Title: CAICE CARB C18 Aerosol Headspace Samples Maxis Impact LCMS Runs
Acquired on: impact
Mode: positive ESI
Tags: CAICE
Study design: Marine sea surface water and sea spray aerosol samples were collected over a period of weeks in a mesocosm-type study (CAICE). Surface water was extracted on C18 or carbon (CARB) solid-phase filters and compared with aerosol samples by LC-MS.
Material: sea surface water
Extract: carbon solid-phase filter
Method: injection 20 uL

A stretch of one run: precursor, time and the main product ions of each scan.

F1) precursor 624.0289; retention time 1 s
477.9892 / 7 | 540.0051 / 13 | 558.0142 / 5 | 622.0290 / 100

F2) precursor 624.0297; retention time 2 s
477.9885 / 4 | 540.0052 / 11 | 622.0290 / 100

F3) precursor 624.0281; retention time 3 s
477.9878 / 5 | 540.0037 / 10 | 622.0287 / 100

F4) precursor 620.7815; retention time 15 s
331.9509 / 14 | 393.9703 / 25 | 413.9771 / 16 | 415.9713 / 15 | 455.9864 / 24 | 475.9919 / 22 | 477.9882 / 43 | 540.0040 / 100 | 541.0073 / 11 | 558.0166 / 39

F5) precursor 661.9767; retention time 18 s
68.9241 / 8 | 173.0119 / 7 | 308.8856 / 7 | 373.9713 / 6 | 502.6968 / 7 | 539.9996 / 10 | 558.0130 / 18 | 620.5677 / 9 | 622.0246 / 100 | 659.9706 / 6

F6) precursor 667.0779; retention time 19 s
477.9887 / 4 | 540.0054 / 11 | 622.0294 / 100 | 623.0264 / 21 | 624.0339 / 5

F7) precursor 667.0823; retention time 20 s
415.9689 / 4 | 540.0079 / 11 | 622.0276 / 100 | 623.0308 / 19

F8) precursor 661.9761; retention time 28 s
136.0111 / 10 | 217.0779 / 13 | 283.0492 / 11 | 289.9489 / 11 | 340.2101 / 10 | 393.9649 / 11 | 415.9154 / 13 | 438.7895 / 11 | 540.0160 / 14 | 622.0225 / 100

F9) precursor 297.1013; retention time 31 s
88.0535 / 14 | 119.0569 / 22 | 122.0691 / 49 | 131.0164 / 26 | 135.0692 / 16 | 149.0948 / 16 | 180.9825 / 23 | 198.9952 / 100 | 208.9895 / 69 | 209.0237 / 17

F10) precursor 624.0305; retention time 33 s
477.9915 / 6 | 540.0045 / 13 | 622.0296 / 100

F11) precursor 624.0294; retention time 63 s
477.9893 / 5 | 540.0052 / 13 | 622.0288 / 100

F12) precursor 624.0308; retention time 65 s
540.0051 / 11 | 622.0292 / 100

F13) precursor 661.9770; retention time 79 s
330.9580 / 9 | 332.9180 / 13 | 348.8766 / 10 | 393.9577 / 9 | 441.0085 / 14 | 477.9813 / 12 | 489.8585 / 17 | 558.0237 / 13 | 564.9124 / 9 | 622.0217 / 100

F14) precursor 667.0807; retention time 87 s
189.9642 / 7 | 255.0221 / 7 | 331.9535 / 9 | 351.9586 / 6 | 477.9988 / 9 | 540.0007 / 16 | 541.0168 / 7 | 622.0222 / 100 | 623.0353 / 25 | 623.1796 / 7

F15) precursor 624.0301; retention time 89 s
477.9884 / 5 | 540.0054 / 12 | 558.0159 / 4 | 622.0291 / 100

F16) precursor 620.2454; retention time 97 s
351.9575 / 13 | 393.9698 / 22 | 413.9784 / 18 | 415.9708 / 14 | 455.9849 / 28 | 475.9924 / 23 | 477.9883 / 39 | 540.0049 / 100 | 541.0085 / 18 | 558.0126 / 52

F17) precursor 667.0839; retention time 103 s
449.7627 / 6 | 449.7964 / 6 | 455.9693 / 7 | 460.5298 / 6 | 540.0099 / 19 | 559.0582 / 6 | 602.0148 / 6 | 622.0276 / 100 | 623.0317 / 14 | 624.0309 / 7

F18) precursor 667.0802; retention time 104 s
235.9706 / 6 | 467.8368 / 6 | 478.9962 / 5 | 540.0062 / 10 | 541.0129 / 10 | 558.0085 / 6 | 621.7316 / 6 | 622.0273 / 100 | 623.0370 / 30 | 624.0242 / 8

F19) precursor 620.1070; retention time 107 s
331.9535 / 13 | 393.9706 / 24 | 413.9772 / 20 | 415.9726 / 14 | 455.9857 / 20 | 475.9940 / 23 | 477.9885 / 44 | 540.0049 / 100 | 541.0089 / 13 | 558.0138 / 25

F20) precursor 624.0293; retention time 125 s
477.9897 / 5 | 540.0058 / 13 | 622.0293 / 100

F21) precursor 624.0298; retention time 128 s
540.0049 / 12 | 622.0283 / 100

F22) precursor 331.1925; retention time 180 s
81.0747 / 10 | 131.0611 / 13 | 137.1058 / 8 | 145.0772 / 19 | 149.0580 / 9 | 150.0626 / 9 | 159.0605 / 9 | 199.1265 / 100 | 200.1222 / 16 | 331.1906 / 21

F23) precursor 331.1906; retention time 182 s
131.9420 / 11 | 132.0680 / 31 | 145.0743 / 24 | 185.1078 / 11 | 199.1242 / 100 | 199.1951 / 12 | 213.1379 / 12 | 266.1638 / 12 | 297.1618 / 14 | 331.1910 / 55

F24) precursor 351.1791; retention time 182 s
107.0599 / 15 | 215.1175 / 25 | 217.1384 / 22 | 248.1078 / 16 | 320.1649 / 19 | 323.1891 / 35 | 324.1968 / 13 | 333.1770 / 21 | 334.1740 / 18 | 351.1841 / 100

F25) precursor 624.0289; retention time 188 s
540.0057 / 11 | 622.0282 / 100

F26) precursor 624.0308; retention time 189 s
477.9884 / 5 | 540.0052 / 12 | 558.0143 / 4 | 622.0290 / 100

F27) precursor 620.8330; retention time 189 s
331.9550 / 16 | 393.9714 / 29 | 413.9771 / 14 | 415.9727 / 16 | 455.9893 / 19 | 475.9918 / 28 | 477.9878 / 42 | 540.0048 / 100 | 541.0084 / 13 | 558.0153 / 38

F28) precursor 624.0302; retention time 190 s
393.9708 / 5 | 475.9954 / 5 | 477.9893 / 7 | 540.0045 / 16 | 558.0165 / 6 | 622.0291 / 100

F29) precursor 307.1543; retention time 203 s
234.0904 / 16 | 235.1006 / 24 | 243.1868 / 16 | 247.0997 / 24 | 248.1100 / 21 | 249.1075 / 22 | 263.1325 / 15 | 289.1460 / 27 | 290.1479 / 27 | 307.1569 / 100

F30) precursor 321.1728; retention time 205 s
185.1127 / 30 | 187.1223 / 22 | 200.1129 / 25 | 221.0997 / 10 | 238.1232 / 14 | 293.1755 / 26 | 303.1679 / 20 | 304.1615 / 15 | 319.1552 / 9 | 321.1690 / 100

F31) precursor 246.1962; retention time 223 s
114.1266 / 17 | 124.0885 / 13 | 133.0762 / 100 | 134.0780 / 25 | 145.0506 / 13 | 147.0585 / 13 | 161.0631 / 12 | 189.1022 / 13 | 191.0322 / 11 | 203.1465 / 12

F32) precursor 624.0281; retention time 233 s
477.9891 / 6 | 540.0042 / 13 | 558.0161 / 5 | 622.0290 / 100

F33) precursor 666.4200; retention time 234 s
105.0017 / 10 | 133.0821 / 10 | 403.8994 / 10 | 437.0304 / 10 | 478.0051 / 17 | 534.6934 / 10 | 540.0074 / 15 | 562.2510 / 14 | 622.0269 / 100 | 623.0263 / 36

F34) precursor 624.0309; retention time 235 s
477.9900 / 4 | 540.0040 / 11 | 622.0294 / 100

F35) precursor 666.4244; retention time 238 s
103.0767 / 10 | 127.0095 / 10 | 147.1051 / 15 | 177.1218 / 10 | 228.9824 / 10 | 429.2498 / 10 | 475.9941 / 11 | 524.8801 / 11 | 622.0273 / 100 | 623.0249 / 23

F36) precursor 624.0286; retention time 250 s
477.9907 / 6 | 540.0050 / 13 | 622.0288 / 100

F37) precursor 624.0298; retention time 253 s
477.9890 / 5 | 540.0056 / 11 | 558.0147 / 4 | 622.0286 / 100

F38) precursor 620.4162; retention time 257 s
290.9272 / 10 | 331.9518 / 18 | 393.9722 / 27 | 415.9726 / 12 | 455.9849 / 16 | 475.9917 / 15 | 477.9886 / 45 | 540.0050 / 100 | 541.0046 / 12 | 558.0170 / 32

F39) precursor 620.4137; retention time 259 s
331.9543 / 12 | 393.9684 / 23 | 413.9764 / 11 | 415.9750 / 12 | 455.9841 / 17 | 475.9943 / 19 | 477.9872 / 40 | 540.0052 / 100 | 541.0046 / 10 | 558.0182 / 33

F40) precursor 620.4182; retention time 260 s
331.9560 / 17 | 351.9622 / 17 | 393.9712 / 27 | 413.9759 / 19 | 455.9878 / 20 | 475.9928 / 31 | 477.9901 / 35 | 540.0071 / 100 | 541.0039 / 16 | 558.0154 / 46

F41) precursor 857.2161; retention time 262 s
219.1757 / 100 | 220.1790 / 16 | 622.0275 / 17

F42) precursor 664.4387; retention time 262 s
173.1165 / 15 | 255.1815 / 14 | 295.0577 / 15 | 348.9033 / 14 | 352.9674 / 17 | 378.9135 / 15 | 462.8286 / 14 | 513.9857 / 14 | 622.0356 / 100 | 623.0164 / 39

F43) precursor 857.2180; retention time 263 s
219.1752 / 100 | 220.1793 / 16 | 622.0284 / 23

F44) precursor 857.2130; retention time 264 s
147.0862 / 11 | 219.1744 / 100 | 220.1787 / 61 | 226.9529 / 11 | 528.8467 / 9 | 622.0248 / 36 | 622.1171 / 10 | 623.0453 / 11 | 659.7815 / 10 | 694.4102 / 11

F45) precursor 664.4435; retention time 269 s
104.9874 / 10 | 133.0935 / 11 | 147.1050 / 20 | 177.1131 / 12 | 331.1685 / 11 | 393.9663 / 11 | 399.2490 / 10 | 540.0091 / 13 | 541.7236 / 10 | 622.0244 / 100

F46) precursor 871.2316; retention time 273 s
233.1916 / 100 | 234.1956 / 29 | 235.1980 / 4 | 622.0270 / 12

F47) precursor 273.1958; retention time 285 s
147.1201 / 9 | 161.0731 / 100 | 162.0768 / 14 | 163.0834 / 9 | 175.1003 / 10 | 217.1370 / 63 | 219.1399 / 10 | 230.1426 / 10 | 271.1508 / 10 | 273.1973 / 49

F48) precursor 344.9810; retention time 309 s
95.0855 / 14 | 105.9965 / 10 | 132.0728 / 20 | 145.0806 / 10 | 149.0925 / 11 | 173.1136 / 12 | 182.9568 / 11 | 215.1607 / 12 | 299.2457 / 28 | 327.2438 / 100

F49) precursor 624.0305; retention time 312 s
477.9911 / 5 | 540.0063 / 11 | 558.0163 / 5 | 622.0294 / 100

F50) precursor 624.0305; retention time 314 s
477.9901 / 5 | 540.0059 / 11 | 558.0143 / 5 | 622.0291 / 100

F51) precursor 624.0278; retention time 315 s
477.9902 / 5 | 540.0056 / 13 | 622.0290 / 100

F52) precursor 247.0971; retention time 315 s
119.0579 / 71 | 119.0786 / 74 | 125.1119 / 71 | 131.0597 / 85 | 132.0678 / 77 | 133.0890 / 100 | 133.8564 / 85 | 137.1013 / 79 | 220.0858 / 88 | 245.1989 / 77

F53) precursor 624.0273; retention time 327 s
477.9900 / 4 | 540.0067 / 15 | 622.0286 / 100

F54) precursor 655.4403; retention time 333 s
162.9362 / 11 | 186.9954 / 12 | 252.9693 / 10 | 278.9502 / 12 | 315.1027 / 12 | 410.8551 / 10 | 540.0235 / 20 | 622.0269 / 100 | 623.0341 / 18 | 624.0151 / 13

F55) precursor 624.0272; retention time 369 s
477.9897 / 4 | 540.0047 / 12 | 622.0297 / 100

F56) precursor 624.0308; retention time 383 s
393.9718 / 4 | 477.9893 / 6 | 540.0065 / 13 | 558.0194 / 4 | 622.0300 / 100

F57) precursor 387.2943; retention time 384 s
119.0636 / 24 | 159.0936 / 19 | 162.1379 / 20 | 222.9730 / 22 | 247.9566 / 19 | 327.2824 / 56 | 328.2821 / 19 | 329.2362 / 17 | 355.2757 / 100 | 356.2785 / 47

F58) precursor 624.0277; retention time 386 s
477.9896 / 6 | 540.0054 / 12 | 622.0289 / 100

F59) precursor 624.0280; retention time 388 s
393.9730 / 5 | 477.9890 / 5 | 540.0071 / 11 | 558.0159 / 6 | 622.0297 / 100

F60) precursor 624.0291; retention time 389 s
393.9712 / 4 | 477.9862 / 5 | 540.0038 / 12 | 622.0288 / 100

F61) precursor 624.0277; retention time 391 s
477.9880 / 5 | 540.0051 / 12 | 558.0171 / 5 | 622.0291 / 100

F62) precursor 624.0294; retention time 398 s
477.9895 / 5 | 540.0081 / 16 | 622.0288 / 100

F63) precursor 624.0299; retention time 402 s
393.9715 / 5 | 477.9911 / 6 | 540.0043 / 13 | 541.0073 / 5 | 558.0171 / 5 | 622.0291 / 100

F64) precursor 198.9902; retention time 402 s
98.9734 / 100 | 116.9748 / 17 | 118.9486 / 20 | 118.9704 / 19 | 138.9096 / 22 | 144.9623 / 17 | 152.9660 / 18 | 158.0768 / 21 | 174.0889 / 22 | 183.0969 / 21

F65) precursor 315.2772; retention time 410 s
98.9757 / 12 | 132.0706 / 19 | 133.0709 / 15 | 145.0788 / 15 | 185.9656 / 12 | 216.1304 / 13 | 240.1624 / 15 | 256.9639 / 12 | 293.9969 / 13 | 315.2805 / 100

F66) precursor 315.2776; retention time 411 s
105.0284 / 11 | 145.0760 / 16 | 170.1523 / 11 | 186.8888 / 11 | 194.1150 / 12 | 255.1662 / 13 | 274.9827 / 11 | 299.2058 / 11 | 304.8665 / 14 | 315.2804 / 100

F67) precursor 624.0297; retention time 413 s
477.9867 / 5 | 540.0047 / 17 | 558.0134 / 4 | 622.0284 / 100

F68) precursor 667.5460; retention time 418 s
141.0483 / 16 | 186.9935 / 15 | 208.9470 / 15 | 254.9800 / 16 | 269.0091 / 14 | 316.2389 / 22 | 317.2458 / 23 | 609.1348 / 14 | 622.0333 / 84 | 667.5486 / 100

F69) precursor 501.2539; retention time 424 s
104.9972 / 19 | 110.8708 / 12 | 162.0948 / 13 | 184.8934 / 13 | 186.9927 / 18 | 223.0748 / 22 | 260.9447 / 21 | 338.9733 / 21 | 437.3890 / 12 | 501.2577 / 100

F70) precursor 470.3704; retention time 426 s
104.9887 / 13 | 110.1120 / 7 | 111.1033 / 8 | 119.0605 / 70 | 121.1010 / 7 | 187.1470 / 9 | 220.9808 / 7 | 316.2547 / 7 | 453.3440 / 11 | 470.3769 / 100

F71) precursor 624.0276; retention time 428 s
540.0067 / 17 | 558.0149 / 6 | 622.0283 / 100

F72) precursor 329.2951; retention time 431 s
91.0553 / 14 | 132.0651 / 14 | 132.0909 / 13 | 137.0945 / 11 | 145.0923 / 11 | 220.8065 / 12 | 221.9278 / 12 | 229.2027 / 14 | 244.8786 / 16 | 329.2946 / 100

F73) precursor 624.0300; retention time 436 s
477.9875 / 7 | 540.0045 / 11 | 622.0281 / 100

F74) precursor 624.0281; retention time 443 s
475.9906 / 5 | 477.9899 / 6 | 540.0059 / 14 | 558.0142 / 5 | 622.0271 / 100

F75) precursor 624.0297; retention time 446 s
331.9535 / 4 | 477.9942 / 6 | 540.0073 / 13 | 622.0287 / 100

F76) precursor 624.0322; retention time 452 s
393.9679 / 7 | 475.9940 / 4 | 477.9916 / 7 | 540.0061 / 12 | 558.0145 / 4 | 622.0285 / 100

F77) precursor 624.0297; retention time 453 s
393.9694 / 5 | 477.9907 / 5 | 540.0058 / 15 | 558.0145 / 5 | 622.0292 / 100

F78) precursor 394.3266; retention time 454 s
175.0926 / 9 | 236.1119 / 11 | 268.0559 / 9 | 287.0623 / 9 | 311.2496 / 9 | 313.9039 / 9 | 332.2267 / 9 | 360.3033 / 13 | 392.3130 / 36 | 394.3294 / 100

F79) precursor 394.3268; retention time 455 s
162.0543 / 6 | 191.0162 / 6 | 234.0966 / 8 | 236.1608 / 9 | 250.2066 / 6 | 343.2664 / 10 | 375.2538 / 6 | 377.7656 / 7 | 392.3204 / 18 | 394.3287 / 100

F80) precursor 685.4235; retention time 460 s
119.8570 / 9 | 186.9943 / 10 | 252.2685 / 11 | 395.9316 / 9 | 435.8187 / 10 | 460.9283 / 10 | 609.3875 / 16 | 623.0241 / 10 | 665.4413 / 12 | 685.4317 / 100

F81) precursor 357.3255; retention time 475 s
132.0681 / 9 | 137.0977 / 11 | 171.9728 / 9 | 187.1253 / 9 | 234.0114 / 9 | 245.1277 / 9 | 251.2016 / 8 | 268.3022 / 11 | 301.0487 / 9 | 357.3272 / 100

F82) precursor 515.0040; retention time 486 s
104.9947 / 27 | 177.1111 / 12 | 184.8893 / 17 | 186.9970 / 100 | 247.1427 / 12 | 261.0921 / 11 | 268.9946 / 24 | 346.9860 / 11 | 348.8888 / 18 | 495.4254 / 11

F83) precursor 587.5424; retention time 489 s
104.9937 / 25 | 186.9952 / 15 | 253.1687 / 14 | 262.9905 / 32 | 289.1786 / 13 | 290.1736 / 15 | 343.1325 / 15 | 345.1256 / 12 | 425.1339 / 15 | 587.5500 / 100

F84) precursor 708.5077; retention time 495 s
244.9503 / 21 | 304.9706 / 20 | 495.2644 / 62 | 551.3248 / 100 | 552.3345 / 65 | 607.3819 / 63 | 608.4069 / 35 | 663.4483 / 70 | 664.4560 / 54 | 665.4561 / 37

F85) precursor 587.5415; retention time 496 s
186.9971 / 61 | 228.9863 / 67 | 262.9812 / 100 | 276.9583 / 36 | 294.8844 / 38 | 342.8776 / 36 | 343.1332 / 37 | 343.2428 / 38 | 344.9909 / 42 | 529.0543 / 39

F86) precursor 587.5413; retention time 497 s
104.9967 / 17 | 186.9958 / 14 | 262.9841 / 45 | 286.0192 / 16 | 301.2043 / 14 | 342.8926 / 14 | 344.9794 / 30 | 506.0655 / 14 | 570.4726 / 14 | 587.5491 / 100

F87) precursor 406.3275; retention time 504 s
172.9859 / 12 | 179.8981 / 17 | 184.8903 / 16 | 187.0005 / 13 | 225.0451 / 14 | 254.9308 / 12 | 266.8915 / 13 | 308.0966 / 12 | 375.3227 / 13 | 406.3294 / 100

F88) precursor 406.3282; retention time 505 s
104.9912 / 8 | 142.9358 / 10 | 172.9832 / 8 | 184.8893 / 10 | 186.9976 / 7 | 219.0961 / 7 | 263.0787 / 7 | 367.1929 / 7 | 404.3000 / 7 | 406.3305 / 100

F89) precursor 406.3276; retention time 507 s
71.9043 / 7 | 105.9945 / 7 | 146.9178 / 7 | 165.0653 / 6 | 224.1402 / 6 | 271.9999 / 6 | 287.8985 / 7 | 374.3067 / 13 | 378.3339 / 6 | 406.3300 / 100

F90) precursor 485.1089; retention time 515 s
104.9918 / 16 | 209.0286 / 11 | 224.0640 / 12 | 225.0630 / 18 | 240.9458 / 11 | 254.9751 / 10 | 283.0499 / 15 | 322.0772 / 11 | 324.9241 / 11 | 485.1095 / 100

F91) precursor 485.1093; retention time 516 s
208.0413 / 18 | 209.0270 / 13 | 223.0628 / 13 | 225.0605 / 28 | 227.0422 / 18 | 281.0549 / 14 | 282.0594 / 13 | 299.0636 / 20 | 301.0619 / 13 | 485.1143 / 100

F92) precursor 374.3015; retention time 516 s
124.1087 / 9 | 173.1381 / 10 | 213.0021 / 9 | 232.9479 / 10 | 236.1211 / 10 | 291.9581 / 10 | 310.3137 / 10 | 338.8559 / 11 | 361.2802 / 9 | 374.3028 / 100

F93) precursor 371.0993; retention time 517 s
98.9935 / 51 | 115.0746 / 67 | 128.9617 / 63 | 166.0786 / 72 | 226.0137 / 56 | 227.0583 / 58 | 305.0122 / 57 | 307.2597 / 52 | 324.3228 / 66 | 325.3371 / 100

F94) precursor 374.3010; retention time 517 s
49.9898 / 11 | 129.9869 / 10 | 144.9241 / 9 | 169.0078 / 10 | 185.0232 / 12 | 287.9493 / 9 | 307.9958 / 12 | 359.3215 / 13 | 372.3628 / 10 | 374.3050 / 100

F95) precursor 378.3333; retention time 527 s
129.9869 / 9 | 172.9836 / 10 | 184.8853 / 10 | 186.9981 / 9 | 211.9877 / 10 | 214.9686 / 10 | 251.0441 / 11 | 376.3315 / 9 | 376.7191 / 11 | 378.3351 / 100

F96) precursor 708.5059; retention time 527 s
439.2035 / 14 | 495.2689 / 79 | 496.2740 / 22 | 551.3262 / 92 | 552.3273 / 14 | 607.3909 / 100 | 608.3951 / 29 | 609.3937 / 15 | 663.4543 / 71 | 664.4612 / 34

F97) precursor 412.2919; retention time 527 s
129.9877 / 13 | 180.0398 / 13 | 262.9852 / 14 | 294.2938 / 15 | 302.1540 / 13 | 329.2254 / 13 | 369.1278 / 15 | 371.4003 / 13 | 376.3211 / 100 | 377.3265 / 23

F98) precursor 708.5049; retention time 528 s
439.2042 / 37 | 495.2679 / 90 | 496.2675 / 38 | 551.3292 / 100 | 552.3314 / 37 | 607.3918 / 97 | 608.3904 / 33 | 663.4494 / 69 | 664.4619 / 30 | 665.4531 / 18

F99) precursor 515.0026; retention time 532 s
104.9919 / 30 | 129.9875 / 20 | 184.8909 / 24 | 186.9973 / 100 | 187.9982 / 20 | 193.1326 / 11 | 269.0016 / 39 | 269.9573 / 10 | 301.1425 / 10 | 407.2198 / 12

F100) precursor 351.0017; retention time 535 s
88.0909 / 9 | 104.9915 / 100 | 185.8934 / 23 | 186.9956 / 79 | 187.0838 / 12 | 205.0076 / 9 | 245.0062 / 11 | 268.9953 / 34 | 269.0168 / 25 | 269.1704 / 10
